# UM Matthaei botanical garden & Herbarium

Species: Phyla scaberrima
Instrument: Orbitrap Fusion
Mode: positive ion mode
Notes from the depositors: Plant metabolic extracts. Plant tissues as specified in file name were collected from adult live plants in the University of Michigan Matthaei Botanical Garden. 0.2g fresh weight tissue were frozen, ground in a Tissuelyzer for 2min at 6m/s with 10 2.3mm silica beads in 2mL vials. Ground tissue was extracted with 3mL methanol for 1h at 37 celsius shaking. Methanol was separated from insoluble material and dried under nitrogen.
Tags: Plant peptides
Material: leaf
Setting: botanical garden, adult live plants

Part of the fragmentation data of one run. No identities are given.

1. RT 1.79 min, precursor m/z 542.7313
206.8859:100.0;
122.9247:66.0;
290.8473:19.8

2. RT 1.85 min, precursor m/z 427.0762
261.0281:100.0;
279.0386:54.0;
321.0496:35.3;
291.0378:19.5;
427.0731:18.0;
265.0238:14.4;
243.0162:13.6;
219.0179:10.2;
189.0071:9.9;
273.0289:9.9;
201.0075:9.7;
170.9965:8.2;
158.9967:5.7;
231.0177:5.6;
237.0274:5.1;
337.9153:4.8;
351.0584:4.3;
182.9963:4.2;
333.0475:4.1;
337.8820:4.0

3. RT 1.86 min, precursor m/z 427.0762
261.0280:100.0;
279.0386:55.5;
321.0494:39.6;
291.0386:23.6;
427.0747:21.2;
243.0178:20.2;
265.0233:15.1;
189.0075:13.2;
201.0069:10.7;
219.0173:9.3;
333.0483:7.3;
170.9968:7.1;
351.0613:6.9;
237.0280:6.7;
273.0278:6.2;
158.9971:4.6;
182.9966:4.3;
177.0067:4.1;
297.0477:3.7;
98.9764:3.1

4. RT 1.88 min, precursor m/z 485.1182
293.0542:100.0;
421.1008:81.9;
265.0598:53.2;
283.0692:41.6;
311.0650:39.7;
277.0774:22.4;
439.1115:19.3;
361.0797:18.7;
337.8635:13.9;
337.9004:11.8;
335.0641:11.4;
293.0854:9.5;
353.0807:8.5;
379.0876:6.8;
97.9096:5.1

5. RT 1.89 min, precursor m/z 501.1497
293.0541:100.0;
311.0646:43.5;
265.0596:29.6;
283.0698:24.6;
455.1437:18.0

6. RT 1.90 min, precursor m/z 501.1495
293.0546:100.0;
311.0644:43.7;
265.0592:23.4;
455.1422:17.9;
283.0708:13.5;
296.7489:5.6;
148.0173:4.7;
315.1866:4.6;
52.9932:3.5

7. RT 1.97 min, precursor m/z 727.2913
385.1755:100.0;
709.2817:81.5;
547.2306:11.8;
727.2921:7.4;
565.3297:5.4;
160.0760:4.9;
333.7773:4.4;
124.8474:3.7;
118.0681:3.6;
65.0513:3.6

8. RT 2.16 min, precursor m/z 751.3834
373.2124:100.0;
343.2009:78.6;
337.8139:17.2;
337.7775:10.1;
337.8675:7.6;
478.7907:7.5;
253.0793:7.3;
712.2946:7.2;
387.9244:6.8;
374.2137:6.8;
484.0433:6.6;
507.1559:6.1;
88.9128:4.9

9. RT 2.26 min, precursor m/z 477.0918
329.0547:100.0;
311.0437:89.9;
287.0435:48.7;
477.0923:24.1;
449.0942:23.9;
431.0873:17.7;
305.0539:12.3;
269.0327:11.4;
251.0229:8.2;
337.8573:6.8;
337.8233:6.0;
240.0959:5.7;
167.0549:5.5;
162.1228:5.5;
168.8253:5.2;
161.0112:4.9

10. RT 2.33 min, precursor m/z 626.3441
254.1386:100.0;
195.0652:28.1;
60.0815:14.9;
373.2115:14.7;
153.0547:6.3;
149.0594:5.3;
487.2623:4.8;
212.2663:4.7;
485.0639:4.6;
141.0128:3.9;
151.0192:3.7

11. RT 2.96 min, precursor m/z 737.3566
369.1805:100.0;
343.1994:16.1;
359.1963:11.5;
373.2110:10.6;
193.0825:4.0;
575.3820:3.9;
627.6578:3.5;
101.1187:3.4

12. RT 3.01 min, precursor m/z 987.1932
509.0601:100.0;
355.0331:89.9;
373.0441:74.6;
491.0495:70.4;
671.1121:62.3;
337.0228:55.1;
397.0440:30.7;
653.1010:15.8;
473.0399:12.4;
517.0867:11.2;
499.0744:10.1;
337.7336:7.0;
271.0127:6.3;
745.7488:5.4;
457.0651:4.4;
795.7521:4.3;
987.1972:3.9;
295.0126:3.9;
297.0300:3.9;
319.0137:3.8;
365.0189:3.8;
253.0012:3.7;
157.8534:3.7;
767.3378:3.6;
893.5196:3.5;
229.0018:3.4

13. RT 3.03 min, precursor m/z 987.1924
509.0602:100.0;
355.0331:99.8;
491.0498:83.2;
373.0439:77.6;
671.1121:68.5;
337.0229:59.8;
397.0439:32.6;
653.1013:23.7;
473.0385:16.1;
499.0771:15.9;
517.0867:10.7;
271.0136:5.8;
295.0125:5.5;
253.0021:5.2;
481.0694:4.5;
174.9727:3.7;
851.7170:3.7;
337.0626:3.4;
347.0070:3.3;
302.0251:3.0

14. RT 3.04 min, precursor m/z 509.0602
337.0226:100.0;
355.0331:89.4;
373.0447:30.6;
210.9918:23.1;
229.0033:19.3;
491.0509:19.1;
219.0178:14.0;
295.0128:13.4;
253.0025:13.0;
473.0442:10.7;
319.0140:9.1;
365.0186:9.0;
337.7339:8.7;
347.0087:7.1;
507.0251:6.8;
192.9814:6.7;
195.2133:6.5;
241.7937:6.5;
229.8585:6.2;
219.1731:6.1;
240.2682:5.2

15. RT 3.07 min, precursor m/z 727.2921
359.1966:100.0;
385.1750:66.1;
709.2806:42.4;
337.6902:12.7;
369.1834:9.4;
337.6529:7.9;
547.2256:6.7;
454.5304:6.4;
359.2386:6.3;
386.1596:6.0;
299.7269:5.8;
104.0205:5.1;
421.7303:5.0;
160.8699:4.8;
337.7394:4.8;
113.8888:4.7;
59.0755:4.5

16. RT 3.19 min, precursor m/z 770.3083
215.0913:100.0;
179.0701:35.5;
197.0807:25.7;
359.1328:6.1;
341.1226:5.6;
151.0754:4.8;
109.0650:3.8;
394.1702:3.1

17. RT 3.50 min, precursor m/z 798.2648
211.0600:100.0;
151.0390:51.2;
229.0706:46.6;
193.0495:15.3

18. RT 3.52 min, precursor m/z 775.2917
385.1754:100.0;
166.0863:10.8;
367.1664:10.5;
385.0793:6.0;
461.2774:5.2;
353.1491:5.0;
561.6227:4.6;
616.7828:4.4;
415.1795:4.3;
133.1306:4.2;
333.9917:3.8;
68.9062:3.3;
57.0420:3.2

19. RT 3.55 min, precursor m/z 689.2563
689.2542:100.0;
527.2023:94.8;
365.1492:56.2;
341.1860:39.4;
311.1754:29.6;
343.1994:9.0;
312.1769:5.1;
342.1910:4.6

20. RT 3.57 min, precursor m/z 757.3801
341.1856:100.0;
287.0547:77.6;
449.1074:35.4;
417.2016:13.8;
399.1909:5.1

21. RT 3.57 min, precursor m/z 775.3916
417.2018:100.0;
359.1964:72.6;
328.1541:38.2;
310.1431:11.4;
214.1438:8.2;
341.1863:4.5;
204.0656:4.3

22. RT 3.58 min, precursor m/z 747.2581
747.2567:100.0;
347.0945:23.7;
423.1525:18.0;
536.1363:4.4;
418.2036:3.0;
329.1850:2.7;
419.2086:2.6;
543.8928:2.6;
682.5276:2.1;
341.1883:2.1;
718.0255:2.1;
377.1105:1.9;
357.1774:1.8;
378.3745:1.8;
624.9378:1.8;
450.4217:1.8;
630.8178:1.7;
448.1930:1.7;
180.8705:1.6;
86.9998:1.5;
74.0776:1.4;
82.0927:1.4;
65.0890:1.2

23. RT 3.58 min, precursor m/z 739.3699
341.1858:100.0;
399.1913:62.0;
180.1017:12.2

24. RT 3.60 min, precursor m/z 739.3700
341.1856:100.0;
399.1912:56.3;
180.1017:11.5

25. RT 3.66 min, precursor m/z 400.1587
354.1890:100.0;
400.1552:79.9;
205.0689:43.0;
204.0655:39.6;
322.1625:15.8;
196.0968:15.7;
197.1003:13.1;
382.1453:11.4;
311.1473:6.1;
353.1851:5.2;
209.1003:4.8;
208.0968:4.6;
294.1686:3.9;
255.1069:3.2

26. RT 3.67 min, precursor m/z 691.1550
365.0542:100.0;
383.0647:11.5;
529.2079:4.7;
311.1745:4.2

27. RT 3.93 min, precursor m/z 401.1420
401.1378:100.0;
239.0888:24.6;
383.1276:12.3;
369.1436:6.4;
327.1698:5.0;
192.0656:1.9;
341.1875:1.8;
339.1317:1.5;
330.1092:1.4;
174.0912:1.4;
167.0700:1.4;
221.0766:1.3;
185.0406:1.2;
357.1407:1.1;
383.1963:0.9;
309.1570:0.8

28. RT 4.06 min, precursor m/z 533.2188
533.2192:100.0;
371.1633:94.5;
283.1079:19.1;
353.1458:12.4;
301.1182:10.0;
160.0758:9.0;
154.0497:6.8;
353.1856:3.9;
167.0702:3.7;
148.0752:3.1

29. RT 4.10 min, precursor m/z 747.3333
747.3314:100.0;
341.1857:35.2;
385.2150:10.9;
729.3181:10.0;
401.2078:8.0;
711.3105:4.7;
503.2377:3.3;
339.1659:3.2;
433.1081:2.5;
200.1068:2.4;
400.1767:2.3;
213.1328:2.3;
292.8296:2.3;
403.0364:2.2;
219.1004:2.1;
196.1989:2.0;
204.0114:1.9;
93.0913:1.7;
99.0649:1.7

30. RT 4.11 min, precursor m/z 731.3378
731.3411:100.0;
369.1812:30.5;
341.1855:28.0;
377.0837:8.9;
385.2144:8.4;
339.1736:4.4;
205.0867:3.8;
359.1974:2.5;
181.7908:2.4;
163.0400:2.0;
654.9474:2.0;
174.0219:1.8;
65.0197:1.6;
52.0259:1.5
